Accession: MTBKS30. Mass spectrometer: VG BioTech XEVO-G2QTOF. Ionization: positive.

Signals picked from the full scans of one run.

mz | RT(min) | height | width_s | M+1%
97.970 | 0.11 | 7.3e1 | 2 | -
141.960 | 0.11 | 4.3e1 | 4 | -
97.966 | 0.15 | 5.2e1 | 3 | -
141.959 | 0.58 | 5.9e1 | 2 | -
130.052 | 0.88 | 1.6e2 | 7 | -
308.094 | 0.98 | 6.8e2 | 3 | -
179.048 | 0.98 | 4.0e2 | 3 | -
76.021 | 1.40 | 4.3e1 | 3 | -
145.029 | 1.99 | 1.1e2 | 5 | -
117.034 | 1.99 | 2.8e1 | 4 | -
163.039 | 2.02 | 6.6e2 | 7 | -
120.081 | 2.26 | 6.4e2 | 4 | -
139.037 | 2.46 | 3.7e1 | 2 | -
692.199 | 2.46 | 1.2e2 | 2 | -
691.186 | 2.47 | 2.2e2 | 5 | -
447.125 | 2.47 | 1.8e2 | 4 | -
448.117 | 2.48 | 1.1e2 | 4 | -
163.041 | 2.54 | 1.6e2 | 5 | -
325.071 | 2.59 | 1.2e2 | 2 | -
145.029 | 2.68 | 4.5e2 | 5 | -
163.039 | 2.69 | 5.3e3 | 5 | 10
135.043 | 2.70 | 4.1e2 | 5 | -
117.033 | 2.70 | 1.8e2 | 5 | -
89.041 | 2.71 | 7.1e1 | 2 | -
89.039 | 3.00 | 3.8e1 | 2 | -
758.234 | 3.22 | 1.2e2 | 2 | -
145.028 | 3.33 | 9.2e1 | 3 | -
177.052 | 3.37 | 2.1e2 | 2 | -
163.042 | 3.41 | 1.3e2 | 3 | -
139.036 | 3.67 | 2.7e1 | 3 | -
229.050 | 3.91 | 2.7e2 | 3 | -
303.050 | 3.92 | 3.6e3 | 4 | 17
155.051 | 3.92 | 9.0e1 | 2 | -
153.018 | 3.92 | 2.0e2 | 2 | -
137.023 | 3.92 | 1.8e2 | 5 | -
201.049 | 3.92 | 4.0e1 | 4 | -
153.011 | 3.93 | 6.0e1 | 5 | -
305.048 | 3.94 | 6.6e1 | 2 | -
287.055 | 4.08 | 3.3e3 | 4 | -
289.059 | 4.09 | 6.4e1 | 3 | -
